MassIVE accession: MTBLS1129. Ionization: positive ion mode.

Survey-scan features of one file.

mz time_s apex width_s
736.586 636 6.3e3 1
450.732 636 5.9e3 2
701.554 636 5.0e3 2
779.543 636 4.6e3 3
437.785 636 4.6e3 2
692.563 636 4.5e3 1
360.220 636 4.5e3 1
293.897 636 4.5e3 1
544.335 636 4.4e3 2
445.823 636 4.2e3 2
758.051 636 4.0e3 1
372.868 636 3.9e3 14
655.567 636 3.9e3 2
623.506 636 3.5e3 2
349.817 636 3.4e3 2
831.699 636 3.0e3 1
473.722 636 2.8e3 3
343.286 637 1.7e4 2
627.532 637 1.6e4 3
748.523 637 1.5e4 2
575.504 637 1.4e4 3
702.539 637 1.3e4 2
603.532 637 1.2e4 3
242.913 637 1.1e4 4
394.751 637 1.1e4 2
421.227 637 1.1e4 2
601.519 637 1.0e4 3
143.981 637 1.0e4 2
299.889 637 9.3e3 3
407.758 637 8.0e3 2
378.758 637 7.9e3 2
391.276 637 7.5e3 2
605.553 637 7.2e3 3
577.521 637 6.7e3 3
625.523 637 6.4e3 1
926.490 637 6.2e3 1
476.752 637 6.0e3 3
422.233 637 5.9e3 2
370.750 637 5.9e3 2
360.849 637 5.8e3 2
599.501 637 5.7e3 3
472.731 637 5.7e3 3
265.900 637 5.3e3 9
339.288 637 4.4e3 3
583.505 637 4.0e3 2
408.788 637 3.9e3 7
401.871 637 3.7e3 2
462.820 637 3.5e3 2
611.536 637 3.2e3 2
549.486 637 3.1e3 3
247.894 637 2.1e4 9
379.250 637 1.7e4 2
248.900 637 1.6e4 14
100.957 637 1.4e4 4
471.724 637 9.3e3 2
420.767 637 6.4e3 3
370.352 637 6.0e3 4
286.892 637 5.3e3 4
359.165 637 4.4e3 2
378.206 637 4.4e3 2
503.329 637 3.9e3 3
228.895 637 3.5e3 3
369.350 637 2.1e4 4
406.749 637 1.9e4 2
124.956 637 1.4e4 5
167.985 637 7.8e3 4
419.755 637 6.0e3 2
432.765 637 4.5e3 2
484.729 637 4.5e3 3
472.231 637 4.3e3 3
479.721 637 3.5e3 2
524.857 637 3.4e3 6
150.995 637 3.2e3 2
376.821 637 3.1e3 2
493.234 637 2.9e3 2
269.919 637 2.9e3 15
246.864 638 1.0e4 5
953.421 638 5.5e3 1
951.421 638 5.4e3 1
480.724 638 3.8e3 2
465.209 638 3.6e3 3
466.712 638 2.7e3 2
247.167 638 1.7e4 4
279.859 638 7.0e3 3
186.955 638 5.8e3 8
135.992 638 5.7e3 4
943.393 638 5.1e3 1
243.922 638 4.9e3 2
238.943 638 4.1e3 4
387.813 638 2.9e3 2
90.506 638 2.0e4 5
225.911 638 8.9e3 2
184.002 638 8.4e3 14
278.894 638 8.3e3 8
91.504 638 8.2e3 5
99.512 638 7.4e3 5
254.915 638 6.1e3 3
108.961 638 5.8e3 6
231.898 638 5.6e3 3
149.081 638 4.8e3 6
486.822 638 4.5e3 6
263.885 638 4.5e3 3
285.895 638 4.4e3 5
245.914 638 3.9e3 8
100.510 638 3.5e3 5
295.866 638 3.3e3 3
304.894 638 3.3e3 9
201.975 638 3.2e3 4
359.817 638 3.1e3 3
197.914 638 2.7e3 4
142.976 639 2.0e4 11
126.969 639 1.3e4 3
98.512 639 1.3e4 13
259.892 639 1.2e4 9
133.926 639 1.1e4 3
261.891 639 9.8e3 3
127.965 639 8.4e3 4
155.974 639 6.3e3 7
363.788 639 5.2e3 17
294.863 639 5.2e3 4
156.986 639 5.1e3 6
296.864 639 3.7e3 3
184.985 639 3.6e3 5
280.887 639 3.6e3 4
199.976 639 3.1e3 3
69.994 639 2.7e3 3
227.945 639 2.6e3 4
68.993 639 1.4e4 8
303.883 639 8.9e3 7
125.082 639 8.4e3 7
165.112 639 6.3e3 5
90.008 639 5.7e3 7
136.463 639 5.6e3 7
195.991 639 4.0e3 8
127.457 639 3.5e3 6
72.937 639 3.2e3 22
252.971 639 2.7e3 12
276.895 639 2.1e4 20
247.891 639 1.7e4 2
115.978 639 1.2e4 9
149.955 639 5.9e3 7
378.814 639 2.7e3 5
275.888 640 1.5e4 9
136.460 640 4.9e3 2
88.509 640 3.3e3 12
81.520 640 1.9e4 8
262.919 640 3.0e3 7
392.815 640 1.2e4 8
61.007 640 5.2e3 8
82.014 640 4.0e3 15
56.966 640 2.8e3 12
347.817 641 1.8e4 14
176.971 641 1.3e4 16
244.946 641 5.6e3 11
154.003 641 3.8e3 17
388.841 641 3.6e3 14
237.907 642 5.6e3 10
256.941 642 4.6e3 4
73.531 642 2.7e3 9
112.956 642 1.5e4 12
247.891 642 1.5e4 3
126.956 642 7.5e3 26
167.012 642 1.8e4 19
365.828 642 2.9e3 14
297.875 643 6.7e3 12
236.939 643 6.2e3 23
325.869 643 3.2e3 10
176.553 643 2.6e3 22
257.979 643 4.5e3 5
226.955 643 3.3e3 14
282.903 643 3.3e3 3
257.975 643 4.4e3 5
167.549 643 2.7e3 14
148.976 644 5.8e3 16
191.939 644 4.1e3 25
298.878 644 2.8e3 13
208.943 644 1.6e4 14
131.971 644 7.6e3 36
169.045 644 3.5e3 19
199.976 647 3.6e3 16
261.895 648 4.0e3 14
257.975 648 3.4e3 6
256.938 649 2.7e3 2
175.535 649 3.3e3 19
285.895 650 3.2e3 3
320.828 650 3.1e3 21
259.895 651 1.3e4 7
155.990 651 5.3e3 16
246.864 651 5.5e3 17
285.892 651 2.7e3 3
277.863 652 3.5e3 9
152.994 652 5.1e3 28
217.994 652 2.6e3 12
318.898 652 5.4e3 23
334.870 653 5.1e3 17
302.925 653 3.9e3 32
259.895 653 1.2e4 3
231.901 653 3.2e3 2
285.895 654 2.7e3 5
218.974 654 5.5e3 22
285.895 655 2.7e3 5
279.092 656 5.2e3 72
234.946 657 4.0e3 13
272.926 657 3.2e3 2
279.907 657 2.7e3 3
145.955 658 2.6e3 27
336.909 658 5.0e3 32
247.891 658 3.2e3 4
231.901 658 2.8e3 3
252.958 659 2.8e3 4
298.043 659 2.7e3 22
88.954 660 1.8e4 2
198.942 660 1.3e4 2
194.154 660 9.2e3 40
280.098 660 8.0e3 3
77.039 660 7.0e3 1
100.112 660 4.7e3 2
368.846 660 4.5e3 2
187.929 660 3.1e3 1
291.963 660 2.8e3 3
323.879 660 3.2e3 31
305.901 661 6.5e3 36
195.962 662 4.6e3 3
217.994 662 3.6e3 19
279.907 663 3.1e3 2
295.880 663 2.9e3 34
234.946 664 3.3e3 14
307.904 664 3.3e3 45
195.957 666 5.3e3 18
247.894 667 2.8e3 4
195.960 667 5.4e3 52
261.898 667 3.0e3 23
111.968 669 5.0e3 2
155.975 672 4.0e3 9
191.939 672 2.9e3 50
257.979 675 5.6e3 14
325.915 676 3.5e3 46
217.994 676 2.9e3 3
219.005 676 5.5e3 40
236.939 676 4.8e3 13
254.997 677 4.8e3 29
194.152 677 4.3e3 3
279.907 677 3.9e3 43
155.979 678 3.4e3 2
155.983 679 3.0e3 2
271.916 680 9.3e3 22
155.978 682 3.3e3 13
237.074 682 2.7e3 22
165.049 682 2.6e3 5
220.169 685 2.7e3 7
273.951 685 2.0e4 41
216.089 685 2.7e3 7
274.958 686 3.0e3 15
217.994 686 2.8e3 3
274.965 688 3.3e3 3
220.166 688 2.8e3 2
254.997 690 4.2e3 11
198.942 690 1.2e4 2
77.040 690 1.1e4 2
100.113 690 7.5e3 1
220.875 690 6.0e3 3
345.882 690 5.8e3 1
368.848 690 4.2e3 1
187.929 690 3.1e3 3
101.951 690 2.8e3 8
357.082 690 2.9e3 8
236.942 692 4.0e3 2
255.945 692 7.4e3 5
220.166 693 2.6e3 4
357.077 694 2.7e3 19
155.979 695 2.7e3 3
236.942 696 3.8e3 3
219.896 696 2.8e3 4
155.976 696 2.6e3 10
257.979 697 7.9e3 15
307.905 697 2.6e3 17
220.169 698 2.8e3 10
219.899 700 2.6e3 4
165.047 700 3.0e3 16
325.915 701 3.2e3 12
271.920 702 6.5e3 4
239.969 703 2.9e3 15
255.945 703 7.3e3 2
236.942 704 3.5e3 16
231.907 705 2.8e3 5
216.089 706 2.7e3 6
271.920 709 5.9e3 4
254.997 710 4.3e3 18
274.965 710 3.5e3 7
231.910 711 3.0e3 3
169.980 711 2.7e3 3
219.005 712 4.0e3 4
239.962 713 2.6e3 2
255.945 713 7.7e3 10
219.008 714 3.7e3 4
239.966 715 2.7e3 4
274.961 717 3.6e3 3
255.942 718 7.2e3 4
